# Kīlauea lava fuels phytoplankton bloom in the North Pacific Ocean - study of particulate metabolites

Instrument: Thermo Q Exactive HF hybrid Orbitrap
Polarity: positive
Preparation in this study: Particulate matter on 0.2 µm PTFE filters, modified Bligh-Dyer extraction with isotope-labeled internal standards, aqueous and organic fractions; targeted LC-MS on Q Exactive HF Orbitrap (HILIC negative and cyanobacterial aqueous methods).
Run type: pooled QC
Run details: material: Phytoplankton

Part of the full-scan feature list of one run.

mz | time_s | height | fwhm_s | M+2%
139.1118 | 34 | 1.5e5 | 3 | -
125.0599 | 34 | 9.1e4 | 3 | -
116.1073 | 34 | 8.9e4 | 3 | -
116.0709 | 34 | 8.8e4 | 3 | -
157.1224 | 34 | 8.2e4 | 3 | -
153.0910 | 34 | 7.9e4 | 3 | -
135.0441 | 34 | 7.1e4 | 4 | -
136.0757 | 34 | 6.1e4 | 4 | -
198.0010 | 34 | 6.0e4 | 3 | -
137.0598 | 34 | 5.9e4 | 3 | -
184.0427 | 34 | 5.6e4 | 4 | -
104.0266 | 34 | 5.5e4 | 3 | -
123.1170 | 34 | 5.1e4 | 3 | -
149.0598 | 34 | 4.4e4 | 2 | -
161.0143 | 35 | 8.0e5 | 1 | -
323.0914 | 35 | 7.8e5 | 2 | -
181.0717 | 35 | 8.6e5 | 2 | -
208.0395 | 35 | 8.4e5 | 2 | -
359.4428 | 35 | 8.0e5 | 4 | -
281.4506 | 35 | 7.3e5 | 2 | -
98.5507 | 35 | 7.3e5 | 2 | -
299.4744 | 35 | 7.3e5 | 2 | -
186.9712 | 35 | 6.2e5 | 2 | -
388.9296 | 35 | 6.1e5 | 1 | -
140.5338 | 36 | 8.8e5 | 3 | -
128.4949 | 36 | 8.4e5 | 3 | -
279.9596 | 36 | 8.0e5 | 4 | -
360.4414 | 36 | 8.0e5 | 1 | -
396.9016 | 36 | 7.4e5 | 1 | -
333.4302 | 36 | 6.9e5 | 1 | -
231.5171 | 36 | 6.7e5 | 1 | -
104.9082 | 36 | 8.1e5 | 2 | -
226.9758 | 36 | 7.3e5 | 3 | -
176.0273 | 36 | 6.5e5 | 3 | -
299.9433 | 36 | 8.8e5 | 2 | -
183.0174 | 36 | 8.7e5 | 2 | -
265.9668 | 36 | 8.0e5 | 4 | -
104.0496 | 36 | 7.3e5 | 2 | -
135.4672 | 36 | 6.7e5 | 3 | -
210.4628 | 37 | 8.8e5 | 1 | -
139.4867 | 37 | 8.5e5 | 3 | -
155.9804 | 37 | 8.5e5 | 4 | -
121.9923 | 37 | 8.4e5 | 2 | -
502.8716 | 37 | 8.4e5 | 2 | -
212.9521 | 37 | 8.2e5 | 1 | -
173.9904 | 37 | 7.5e5 | 3 | -
148.4919 | 37 | 7.5e5 | 3 | -
300.4411 | 37 | 7.5e5 | 2 | -
306.9386 | 37 | 6.9e5 | 2 | -
217.4701 | 37 | 8.3e5 | 3 | -
426.8944 | 37 | 8.3e5 | 2 | -
304.4674 | 37 | 8.1e5 | 2 | -
433.8662 | 37 | 8.0e5 | 1 | -
120.9759 | 37 | 8.0e5 | 2 | -
454.3797 | 37 | 7.7e5 | 1 | -
434.8834 | 37 | 7.7e5 | 2 | -
114.5587 | 37 | 7.4e5 | 3 | -
327.9764 | 37 | 7.3e5 | 4 | -
262.9973 | 37 | 7.1e5 | 2 | -
382.9035 | 37 | 7.1e5 | 2 | -
425.8963 | 37 | 6.9e5 | 2 | -
186.4971 | 37 | 6.7e5 | 2 | -
499.8523 | 37 | 6.6e5 | 2 | -
324.2661 | 37 | 6.6e5 | 3 | -
441.8732 | 37 | 6.6e5 | 2 | -
323.9331 | 37 | 6.3e5 | 2 | -
91.0196 | 37 | 5.4e5 | 2 | -
371.4263 | 37 | 8.7e5 | 2 | -
319.4635 | 37 | 8.2e5 | 2 | -
242.4709 | 37 | 7.7e5 | 1 | -
171.5094 | 37 | 7.4e5 | 2 | -
145.4889 | 37 | 7.2e5 | 3 | -
319.4465 | 37 | 7.1e5 | 2 | -
196.0389 | 37 | 8.2e5 | 3 | -
302.9529 | 37 | 7.0e5 | 2 | -
351.4134 | 37 | 5.9e5 | 2 | -
208.0394 | 38 | 6.9e5 | 1 | -
148.0274 | 38 | 4.5e5 | 1 | -
167.9673 | 39 | 8.4e5 | 1 | -
185.0234 | 39 | 3.7e5 | 1 | -
177.9461 | 41 | 8.8e5 | 2 | -
646.5278 | 41 | 8.6e5 | 1 | -
424.6795 | 41 | 8.6e5 | 2 | -
786.4359 | 41 | 8.4e5 | 1 | -
356.7349 | 41 | 8.1e5 | 1 | -
522.6224 | 41 | 8.0e5 | 1 | -
640.5367 | 41 | 7.9e5 | 1 | -
624.5416 | 41 | 7.8e5 | 1 | -
482.6379 | 41 | 7.7e5 | 1 | -
368.7180 | 41 | 7.6e5 | 2 | -
600.5515 | 41 | 7.6e5 | 1 | -
698.4952 | 41 | 7.5e5 | 1 | -
588.5692 | 41 | 7.5e5 | 1 | -
310.7599 | 41 | 7.5e5 | 1 | -
119.9877 | 41 | 7.2e5 | 2 | -
486.6319 | 41 | 7.1e5 | 1 | -
190.8481 | 41 | 7.0e5 | 2 | -
250.8397 | 41 | 7.0e5 | 2 | -
602.5482 | 41 | 6.8e5 | 1 | -
680.5015 | 41 | 6.7e5 | 1 | -
706.4831 | 41 | 6.5e5 | 1 | -
231.8745 | 41 | 6.4e5 | 2 | -
238.8204 | 41 | 5.9e5 | 1 | -
720.4900 | 41 | 5.8e5 | 1 | -
800.4130 | 41 | 5.6e5 | 1 | -
796.4188 | 41 | 5.6e5 | 1 | -
718.4647 | 41 | 5.5e5 | 1 | -
252.8007 | 41 | 5.3e5 | 2 | -
660.5066 | 41 | 5.2e5 | 1 | -
760.4478 | 41 | 5.2e5 | 1 | -
99.9803 | 41 | 5.1e5 | 2 | -
137.9982 | 41 | 5.0e5 | 2 | -
648.5244 | 41 | 4.8e5 | 1 | -
762.4447 | 41 | 4.7e5 | 1 | -
598.5541 | 41 | 4.6e5 | 1 | -
876.3642 | 41 | 4.3e5 | 1 | -
654.5297 | 41 | 4.3e5 | 1 | -
175.9130 | 41 | 4.2e5 | 1 | -
590.5658 | 41 | 4.2e5 | 1 | -
364.7241 | 41 | 4.0e5 | 1 | -
398.7334 | 41 | 4.0e5 | 1 | -
720.4625 | 41 | 3.9e5 | 2 | -
878.3614 | 41 | 3.8e5 | 1 | -
400.7049 | 41 | 3.7e5 | 1 | -
171.0433 | 41 | 3.4e5 | 1 | -
820.4032 | 41 | 3.3e5 | 1 | -
660.5332 | 41 | 3.2e5 | 1 | -
726.4803 | 41 | 8.6e5 | 1 | -
366.7211 | 41 | 8.5e5 | 2 | -
566.5831 | 41 | 8.3e5 | 1 | -
444.6735 | 41 | 8.1e5 | 2 | -
562.5892 | 41 | 8.0e5 | 2 | -
540.5957 | 41 | 7.7e5 | 1 | -
828.4349 | 41 | 7.2e5 | 2 | -
178.8647 | 41 | 7.2e5 | 2 | -
192.8452 | 41 | 7.0e5 | 2 | -
612.5603 | 41 | 7.0e5 | 1 | -
716.4682 | 41 | 6.8e5 | 1 | -
682.4994 | 41 | 6.8e5 | 1 | -
112.8960 | 41 | 6.7e5 | 2 | -
219.8913 | 41 | 6.7e5 | 2 | -
173.9160 | 41 | 6.4e5 | 2 | -
532.6074 | 41 | 6.3e5 | 1 | -
598.5980 | 41 | 6.3e5 | 2 | -
798.4159 | 41 | 6.2e5 | 1 | -
320.7703 | 41 | 6.1e5 | 1 | -
291.8303 | 41 | 6.0e5 | 1 | -
670.5194 | 41 | 5.9e5 | 1 | -
620.5470 | 41 | 5.6e5 | 1 | -
289.8332 | 41 | 5.4e5 | 1 | -
708.5242 | 41 | 5.3e5 | 1 | -
826.4384 | 41 | 5.2e5 | 1 | -
830.4319 | 41 | 5.2e5 | 1 | -
202.8561 | 41 | 5.1e5 | 2 | -
568.5802 | 41 | 5.1e5 | 1 | -
416.6881 | 41 | 4.9e5 | 1 | -
510.6210 | 41 | 4.8e5 | 1 | -
496.6434 | 41 | 4.7e5 | 1 | -
474.6477 | 41 | 4.6e5 | 2 | -
436.7039 | 41 | 4.6e5 | 2 | -
368.7144 | 41 | 4.4e5 | 1 | -
396.7363 | 41 | 4.4e5 | 1 | -
514.6503 | 41 | 3.9e5 | 1 | -
452.6619 | 41 | 3.9e5 | 1 | -
502.6330 | 41 | 3.8e5 | 1 | -
765.5102 | 41 | 3.7e5 | 1 | -
279.8469 | 41 | 3.7e5 | 1 | -
626.5381 | 41 | 3.6e5 | 1 | -
185.0233 | 41 | 3.5e5 | 1 | -
562.6340 | 42 | 8.6e5 | 2 | -
792.4706 | 42 | 8.6e5 | 2 | -
790.4741 | 42 | 8.5e5 | 2 | -
672.5602 | 42 | 8.4e5 | 2 | -
710.5212 | 42 | 8.4e5 | 2 | -
654.5598 | 42 | 7.8e5 | 2 | -
318.7917 | 42 | 7.4e5 | 4 | -
712.5182 | 42 | 7.3e5 | 2 | -
650.5658 | 42 | 6.9e5 | 1 | -
532.6511 | 42 | 6.6e5 | 2 | -
306.8079 | 42 | 6.5e5 | 3 | -
736.5092 | 42 | 6.0e5 | 2 | -
540.6397 | 42 | 5.6e5 | 2 | -
730.5181 | 42 | 5.4e5 | 1 | -
656.5566 | 42 | 5.2e5 | 2 | -
678.5509 | 42 | 5.2e5 | 1 | -
260.8326 | 42 | 5.1e5 | 4 | -
610.5791 | 42 | 5.0e5 | 1 | -
552.6210 | 42 | 5.0e5 | 3 | -
225.9258 | 42 | 4.9e5 | 3 | -
358.7287 | 42 | 4.9e5 | 1 | -
494.6623 | 42 | 4.8e5 | 3 | -
202.8739 | 42 | 4.8e5 | 3 | -
482.6810 | 42 | 4.8e5 | 1 | -
300.7704 | 42 | 4.5e5 | 1 | -
714.5153 | 42 | 4.2e5 | 2 | -
602.6358 | 42 | 8.7e5 | 2 | -
662.5916 | 42 | 8.5e5 | 2 | -
396.7436 | 42 | 8.3e5 | 2 | -
742.5443 | 42 | 8.2e5 | 2 | -
458.6967 | 42 | 8.2e5 | 2 | -
